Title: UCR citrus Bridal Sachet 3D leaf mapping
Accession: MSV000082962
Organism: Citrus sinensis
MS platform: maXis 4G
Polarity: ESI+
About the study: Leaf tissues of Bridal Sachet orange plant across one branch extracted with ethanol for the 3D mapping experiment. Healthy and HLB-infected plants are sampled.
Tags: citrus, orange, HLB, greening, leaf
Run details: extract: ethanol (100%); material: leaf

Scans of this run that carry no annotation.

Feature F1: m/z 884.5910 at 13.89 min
peak_mz	Relative intensity
89.0613	8
133.0821	17
147.0820	8
149.0902	6
233.1871	25
277.2084	17
713.4407	45
714.4481	18
715.4486	6
757.4721	5
801.4878	5
867.5501	10
868.5672	9
884.5927	100

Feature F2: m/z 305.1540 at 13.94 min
peak_mz	Relative intensity
91.0569	3
113.0442	3
168.9834	3
212.2059	2
303.1392	11
303.1697	2
305.1552	100

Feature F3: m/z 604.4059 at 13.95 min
peak_mz	Relative intensity
89.0596	37
121.0603	25
133.0869	46
165.0950	38
177.1113	18
233.1913	26
265.1625	23
304.2471	19
478.2879	25
537.3327	100
538.3475	21
587.3702	18
601.3022	18
602.3246	20

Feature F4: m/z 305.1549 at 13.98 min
peak_mz	Relative intensity
80.9448	5
110.0580	2
190.0218	2
299.0052	2
302.8210	2
303.1367	15
303.2003	3
305.1538	100

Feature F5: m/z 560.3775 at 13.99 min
peak_mz	Relative intensity
87.0419	16
89.0423	14
89.0577	30
133.0832	19
166.0883	13
233.1883	19
277.2076	25
278.2091	14
334.9638	12
447.2641	12
493.3036	20
496.8152	24
544.3417	17
560.3708	100

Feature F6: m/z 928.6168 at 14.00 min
peak_mz	Relative intensity
223.0588	41
225.0387	38
285.0068	38
299.0589	59
355.0653	92
356.0711	56
359.0294	48
371.0970	96
372.0957	43
373.0996	35
429.0850	47
445.1140	41
757.4681	70
928.6158	100

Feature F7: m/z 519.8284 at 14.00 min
peak_mz	Relative intensity
89.0600	100
133.0878	60
166.0882	36
233.1852	67
277.2098	61
278.2165	55
304.6925	46
451.2302	33
503.3093	69
508.8307	69
511.3091	55
511.8188	39
517.3615	64
519.8223	45

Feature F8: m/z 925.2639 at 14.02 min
peak_mz	Relative intensity
223.0611	35
225.0450	65
277.2184	36
285.0113	46
299.0629	81
355.0658	100
359.0254	63
371.0994	89
372.0955	36
429.0919	55
445.1165	88
757.4658	71
758.4676	61
922.0048	96

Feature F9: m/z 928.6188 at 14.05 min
peak_mz	Relative intensity
89.0593	8
133.0849	11
233.1881	16
286.0119	7
299.0613	11
355.0655	7
371.0981	7
669.4092	8
757.4684	45
758.4719	25
759.4700	13
801.4897	6
911.5801	8
928.6194	100

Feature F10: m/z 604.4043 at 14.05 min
peak_mz	Relative intensity
89.0609	26
133.0828	30
162.9969	15
233.1391	13
234.1901	26
305.9869	14
321.2108	13
321.2423	27
368.2552	13
437.2460	18
537.3370	56
591.3103	14
593.3397	13
604.4034	100

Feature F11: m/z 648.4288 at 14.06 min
peak_mz	Relative intensity
89.0571	17
133.0866	10
161.0958	9
233.1880	22
277.2104	12
277.2400	17
323.1802	9
344.7486	9
380.2431	10
438.2977	11
443.9769	9
566.3287	10
581.3580	50
648.4276	100

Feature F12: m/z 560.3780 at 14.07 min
peak_mz	Relative intensity
136.0821	12
177.1137	12
216.9179	14
233.1858	18
277.2159	39
303.2311	14
321.2374	17
391.1945	14
493.3165	12
494.2950	14
515.3435	15
523.3114	12
545.3614	15
560.3795	100

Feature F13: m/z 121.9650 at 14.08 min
peak_mz	Relative intensity
98.9477	5
121.9645	100

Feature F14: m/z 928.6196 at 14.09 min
peak_mz	Relative intensity
89.0595	14
133.0844	23
147.0804	15
149.0954	12
165.0900	12
233.1904	34
277.2151	18
278.2185	10
311.2906	88
312.2929	17
757.4719	62
758.4728	24
911.5983	10
928.6219	100

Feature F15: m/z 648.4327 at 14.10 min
peak_mz	Relative intensity
87.0337	12
133.0851	24
150.0726	11
233.1902	35
293.1596	16
311.1198	11
315.1823	11
581.3594	63
582.3602	12
583.3633	11
603.3604	16
646.3638	13
646.8474	11
648.4313	100

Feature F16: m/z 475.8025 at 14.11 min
peak_mz	Relative intensity
89.0618	63
113.1333	34
133.0828	76
254.1356	49
271.1437	28
277.2092	38
278.2227	28
411.2219	40
411.7245	29
451.2309	28
459.2739	100
464.8184	28
467.2918	99
467.7970	69

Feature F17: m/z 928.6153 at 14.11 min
peak_mz	Relative intensity
89.0598	16
117.0908	6
209.1136	5
233.1847	16
234.1860	5
277.2087	12
311.2931	75
312.2941	13
625.3883	6
757.4627	58
758.4711	16
801.4984	11
911.5858	5
928.6145	100

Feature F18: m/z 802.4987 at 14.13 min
peak_mz	Relative intensity
133.0797	2
246.1041	2
375.2007	4
419.2290	2
463.2537	3
479.2413	2
507.2796	2
523.2739	3
567.3053	3
669.4127	6
670.4277	2
798.5497	6
799.5536	4
802.4973	100

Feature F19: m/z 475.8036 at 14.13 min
peak_mz	Relative intensity
89.0599	100
121.0656	52
133.0834	63
177.1139	27
210.1135	43
221.1317	31
298.1717	21
305.1522	27
326.2106	23
408.7452	23
409.2561	26
451.2160	33
459.2789	73
475.7968	26

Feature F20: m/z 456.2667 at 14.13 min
peak_mz	Relative intensity
113.1341	4
117.0903	4
121.0615	4
131.0736	4
152.9689	5
165.0908	5
233.1893	6
248.1242	4
389.7169	5
407.1992	6
445.2708	7
451.2195	9
453.7899	8
456.2679	100

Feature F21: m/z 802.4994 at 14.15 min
peak_mz	Relative intensity
89.0585	5
199.0980	3
216.0921	2
218.0764	2
243.1159	2
271.1438	2
375.1922	2
463.2583	3
669.4183	3
670.4162	3
729.3986	3
798.5460	6
799.5122	3
802.5000	100

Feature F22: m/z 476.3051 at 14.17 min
peak_mz	Relative intensity
89.0580	93
113.1280	66
121.0642	44
133.0834	79
144.0741	30
165.0837	27
177.1141	35
221.1362	43
232.1296	58
259.1946	39
384.1998	31
411.7321	50
449.6548	29
459.2737	100

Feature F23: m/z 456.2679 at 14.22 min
peak_mz	Relative intensity
82.9433	7
121.0636	6
133.0869	9
199.1248	5
226.1140	5
233.1890	12
263.1458	8
269.0770	4
282.1794	5
315.1879	5
326.7011	8
389.2185	11
445.2746	12
456.2681	100

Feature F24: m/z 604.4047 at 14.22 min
peak_mz	Relative intensity
87.0441	11
133.0866	21
177.1165	10
233.1986	19
260.2004	8
277.2171	23
319.1632	8
352.9426	10
449.9779	9
535.1349	8
537.3370	17
540.8260	8
596.8920	10
604.4039	100

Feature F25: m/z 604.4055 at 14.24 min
peak_mz	Relative intensity
89.0630	13
121.0635	8
133.0844	34
155.0269	8
165.0845	8
277.2283	15
278.2240	12
313.9841	9
478.8229	10
537.3344	32
538.3467	20
572.8360	11
597.4050	13
604.4030	100

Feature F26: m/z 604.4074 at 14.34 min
peak_mz	Relative intensity
121.0675	24
135.0807	19
265.9624	24
277.2121	19
303.2042	17
342.7934	16
500.2912	16
534.8044	15
537.2966	15
537.3386	89
538.3392	15
559.3727	18
596.8815	15
604.4120	100

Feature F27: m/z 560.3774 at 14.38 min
peak_mz	Relative intensity
147.0775	15
177.1104	12
209.1138	9
233.1904	12
355.7154	10
456.7657	15
493.3139	18
495.2429	9
515.3535	14
525.2867	9
545.3639	9
555.3566	12
557.3027	9
560.3765	100

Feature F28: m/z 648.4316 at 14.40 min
peak_mz	Relative intensity
121.0682	38
133.0887	18
149.0936	23
217.9488	16
226.9519	20
233.1831	45
254.1358	20
277.2169	28
409.9952	23
410.3352	18
581.3726	100
582.3841	21
645.3596	21
646.3875	19

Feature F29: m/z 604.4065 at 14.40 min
peak_mz	Relative intensity
117.0551	18
121.0686	18
133.0832	14
135.0782	16
175.0947	12
177.1072	21
216.9185	11
226.9558	26
233.1891	30
277.2149	30
500.3009	12
537.3410	28
588.3679	15
604.4066	100

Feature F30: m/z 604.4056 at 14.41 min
peak_mz	Relative intensity
131.0713	11
177.1131	9
226.9430	14
231.0921	10
233.1896	18
234.1804	9
276.1521	11
277.2147	18
351.2209	11
537.3301	48
567.3370	11
596.8641	10
602.3962	10
604.4067	100

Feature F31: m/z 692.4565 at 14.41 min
peak_mz	Relative intensity
89.0527	9
113.1358	9
221.0903	9
233.1861	27
526.2960	10
544.3149	13
581.9520	8
625.3922	100
626.3951	32
628.3758	11
688.3679	8
688.5369	9
689.3927	15
692.4636	50

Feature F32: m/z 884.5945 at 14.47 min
peak_mz	Relative intensity
89.0596	10
133.0862	10
147.0808	3
149.0972	4
177.1128	6
233.1909	16
234.1866	3
277.2129	18
420.8822	4
463.2455	4
713.4492	4
867.5576	7
868.5748	9
884.5973	100

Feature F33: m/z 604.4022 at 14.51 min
peak_mz	Relative intensity
113.1255	13
121.0649	26
134.0871	10
177.1100	23
221.1343	15
232.1436	13
295.6845	10
375.2053	11
500.8100	17
537.3417	20
596.8675	10
596.9048	23
602.7328	11
604.4080	100

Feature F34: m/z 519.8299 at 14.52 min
peak_mz	Relative intensity
89.0577	100
121.0643	33
133.0859	65
210.1187	29
221.1413	33
232.1315	49
453.2762	46
503.3064	59
508.8424	46
511.3216	71
511.8265	41
517.3544	47
517.4006	29
519.8308	68

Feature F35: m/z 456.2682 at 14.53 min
peak_mz	Relative intensity
121.0689	6
133.0823	14
165.0829	6
166.0904	6
184.8832	14
188.1047	11
210.1132	12
304.2027	8
324.8911	6
326.2170	8
389.2076	10
445.2758	9
453.7783	6
456.2678	100

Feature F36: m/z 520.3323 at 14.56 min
peak_mz	Relative intensity
89.0579	84
121.0650	60
133.0843	83
144.0752	57
177.1067	59
188.1027	76
243.1530	57
283.1746	71
452.7757	91
503.2924	73
508.8453	100
509.3384	75
511.3205	100
520.3246	79

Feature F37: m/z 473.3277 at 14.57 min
peak_mz	Relative intensity
89.0603	64
133.0854	100
144.0769	48
166.0889	62
177.1123	73
210.1155	41
233.1875	50
277.2161	41
408.7515	60
411.2298	69
459.2813	48
464.8118	53
465.3097	40
467.2963	40

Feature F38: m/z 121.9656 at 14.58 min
peak_mz	Relative intensity
83.0602	5
121.9662	100

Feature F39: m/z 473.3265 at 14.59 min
peak_mz	Relative intensity
89.0597	95
121.0653	63
133.0856	86
177.1116	91
199.1231	47
210.1154	46
277.2162	85
408.7533	70
409.2375	51
459.2812	88
464.8241	49
465.3125	100
467.2773	43
471.3314	57

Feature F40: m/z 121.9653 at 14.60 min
peak_mz	Relative intensity
121.9648	100
122.0736	4
122.0971	8

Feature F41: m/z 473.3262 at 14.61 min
peak_mz	Relative intensity
89.0599	79
133.0836	92
165.0937	36
177.1133	92
188.1043	43
199.1247	45
233.1901	43
277.2131	100
408.7498	89
409.2562	94
412.7592	37
459.2783	45
465.3086	40
467.7974	59

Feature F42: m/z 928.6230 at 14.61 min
peak_mz	Relative intensity
89.0593	25
104.0762	9
133.0825	16
147.0802	10
159.1029	8
165.0856	10
226.9502	23
233.1861	29
277.2063	10
341.0829	8
362.9293	8
547.9704	7
911.6141	7
928.6240	100

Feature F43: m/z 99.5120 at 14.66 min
peak_mz	Relative intensity
88.0048	20
89.0012	9
97.0097	100
97.1122	6
98.0084	22

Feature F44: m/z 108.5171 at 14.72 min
peak_mz	Relative intensity
86.0061	12
87.0035	100
88.9526	4
90.9434	6
95.0125	7
96.0066	37
98.0141	6
98.9473	6
99.0096	22
99.9411	8
105.0139	4
106.0160	6
107.0081	8

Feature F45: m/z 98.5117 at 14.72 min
peak_mz	Relative intensity
77.9987	8
87.0045	100
88.0046	5
90.9460	10
95.0080	6
95.9856	6
96.0094	53

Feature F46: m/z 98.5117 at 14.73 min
peak_mz	Relative intensity
86.0051	4
87.0037	100
88.0034	13
90.9492	5
95.0109	3
96.0088	84
97.0083	29

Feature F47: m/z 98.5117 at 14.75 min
peak_mz	Relative intensity
86.0046	7
87.0039	100
88.0061	7
90.9461	8
95.9882	5
96.0091	88
96.0369	3
97.0099	14

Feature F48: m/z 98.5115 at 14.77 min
peak_mz	Relative intensity
77.9973	5
87.0038	100
95.9882	4
96.0092	94

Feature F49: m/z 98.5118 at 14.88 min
peak_mz	Relative intensity
86.0066	4
87.0042	100
90.9463	7
96.0092	86

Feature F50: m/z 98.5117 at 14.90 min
peak_mz	Relative intensity
77.9979	5
87.0042	100
96.0092	71

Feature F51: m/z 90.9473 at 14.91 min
peak_mz	Relative intensity
81.9403	11
87.0056	100
88.0304	14
90.9471	22

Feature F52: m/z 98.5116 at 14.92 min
peak_mz	Relative intensity
78.0004	5
87.0036	100
96.0093	73

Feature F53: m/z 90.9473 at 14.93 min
peak_mz	Relative intensity
77.0182	4
77.9996	8
87.0040	100
88.0053	34
88.0235	22
90.9507	6

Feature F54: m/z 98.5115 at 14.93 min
peak_mz	Relative intensity
77.9981	13
87.0042	100
88.0054	4
95.0114	3
96.0086	98
97.0071	5

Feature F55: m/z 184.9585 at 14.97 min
peak_mz	Relative intensity
90.9459	14
97.9709	10
105.9339	9
118.9398	15
118.9651	7
132.9731	8
136.9518	12
141.9573	44
146.9619	10
159.9685	100
163.9404	14
177.9794	9
178.9795	10
181.9469	26

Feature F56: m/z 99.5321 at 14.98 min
peak_mz	Relative intensity
78.0004	7
86.0107	11
87.0033	100
90.9480	13
96.0083	35
98.0072	10
